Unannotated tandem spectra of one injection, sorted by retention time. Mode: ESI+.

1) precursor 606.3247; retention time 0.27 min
ms2 = {80.9136: 23, 138.8490: 25, 140.8453: 20, 164.8636: 20, 196.7848: 50, 198.7806: 63, 200.7771: 14, 222.7979: 9, 244.7721: 14, 254.7195: 70, 256.7162: 100, 258.7130: 32, 280.7352: 8, 302.7079: 30, 304.7053: 10, 338.6670: 9, 430.5174: 7, 432.5224: 11}

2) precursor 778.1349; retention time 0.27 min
ms2 = {96.8806: 18, 196.7853: 41, 198.7794: 27, 254.7181: 66, 256.7162: 52, 430.5222: 100, 432.5167: 47, 434.5106: 15, 486.4592: 21, 488.4574: 49, 490.4515: 31, 492.4472: 14, 544.3970: 17, 546.3952: 40, 548.3875: 20, 550.3826: 13, 604.3234: 15, 664.2465: 16}

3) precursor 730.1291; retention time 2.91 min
ms2 = {127.0848: 16, 128.0886: 7, 147.0756: 7, 155.0815: 69, 163.0635: 8, 228.1003: 13, 244.1293: 100, 245.1293: 29, 252.1344: 26, 253.1433: 10, 264.1734: 7, 314.1439: 10, 331.1624: 27, 462.8555: 7, 498.2177: 7, 509.2839: 9, 599.7909: 7, 672.0250: 8}

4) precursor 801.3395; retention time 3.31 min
ms2 = {86.0979: 34, 133.0604: 31, 136.0732: 31, 248.0827: 26, 249.1606: 23, 250.1175: 69, 277.1537: 19, 278.1136: 100, 283.1376: 34, 391.1975: 66, 393.1964: 24, 411.1529: 25, 434.1606: 27, 460.9796: 20, 524.2403: 18, 554.2570: 27, 565.2178: 23, 632.4763: 19}

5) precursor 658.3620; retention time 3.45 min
ms2 = {211.1400: 14, 265.8203: 15, 279.1331: 100, 280.1319: 21, 281.1410: 15, 360.6858: 14, 364.2000: 16, 372.7280: 15, 386.7273: 22, 394.1674: 15, 435.7478: 15, 481.2889: 47, 519.2909: 18, 519.8258: 14, 520.8098: 15, 561.8488: 14, 641.3307: 19, 649.8766: 16}

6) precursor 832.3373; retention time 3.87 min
ms2 = {199.0370: 12, 229.1536: 100, 230.1002: 11, 239.1214: 12, 244.1270: 12, 261.1269: 13, 300.1884: 13, 326.1509: 17, 438.7458: 11, 443.2541: 12, 518.1552: 11, 543.2620: 11, 651.7585: 11, 698.2634: 13, 699.2775: 12, 709.7030: 12, 727.5916: 11, 731.3874: 17}

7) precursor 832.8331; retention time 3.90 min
ms2 = {106.0473: 15, 114.9579: 16, 116.0702: 15, 120.9835: 13, 138.0523: 17, 185.0453: 17, 229.1542: 100, 230.1536: 24, 360.1049: 16, 455.1896: 14, 461.2275: 14, 517.7661: 13, 599.3772: 13, 611.1926: 15, 619.6893: 13, 735.6835: 14, 754.7518: 15, 773.0522: 16}

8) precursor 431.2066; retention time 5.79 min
ms2 = {95.0812: 8, 99.0450: 12, 107.0795: 9, 119.0908: 7, 123.0784: 8, 133.0651: 100, 134.0684: 11, 135.0816: 10, 153.0113: 9, 238.9614: 8, 279.9790: 9, 296.2542: 8, 297.1308: 8, 300.8705: 11, 304.9425: 8, 317.9107: 10, 331.0043: 9, 342.9507: 8}

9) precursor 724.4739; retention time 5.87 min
ms2 = {85.0781: 14, 207.1043: 10, 273.0117: 12, 285.1888: 12, 290.8055: 10, 302.0443: 11, 306.9177: 12, 310.2786: 10, 333.4141: 12, 337.0974: 13, 403.7285: 10, 422.8294: 11, 435.2015: 11, 437.1939: 100, 438.2015: 24, 466.8674: 13, 601.1894: 11, 629.0775: 12}

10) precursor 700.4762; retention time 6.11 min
ms2 = {100.0704: 8, 119.0799: 7, 125.1311: 7, 174.2268: 7, 193.1330: 8, 208.1007: 8, 210.1474: 10, 268.2625: 91, 269.2716: 12, 286.2729: 100, 287.2791: 26, 288.2581: 7, 288.2884: 24, 377.1674: 9, 437.1934: 9, 438.1903: 9, 444.3047: 7, 565.9742: 8}

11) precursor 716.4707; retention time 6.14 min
ms2 = {88.0724: 8, 98.9520: 10, 106.0841: 9, 107.1063: 11, 116.0678: 9, 117.1098: 12, 256.2627: 11, 284.2559: 9, 302.2693: 100, 303.2743: 36, 304.2830: 63, 305.2902: 24, 416.1720: 8, 436.9193: 9, 437.1894: 35, 438.2004: 19, 439.1909: 12, 444.8077: 10}

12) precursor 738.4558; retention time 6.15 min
ms2 = {160.9080: 4, 168.0381: 4, 176.0816: 4, 226.9389: 4, 243.0473: 4, 254.0909: 4, 323.2567: 4, 400.3880: 4, 437.1938: 100, 438.1966: 17, 440.2022: 3, 497.1508: 4, 513.0006: 4, 547.1003: 4, 551.1202: 4, 573.0381: 4, 583.9725: 4, 735.4355: 4}

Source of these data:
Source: Homo sapiens
Acquired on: maXis
Clinical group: non-cystic fibrosis
Time: day -230
Method: maXis
Material: sputum
Title: Rapid Response non-CF1
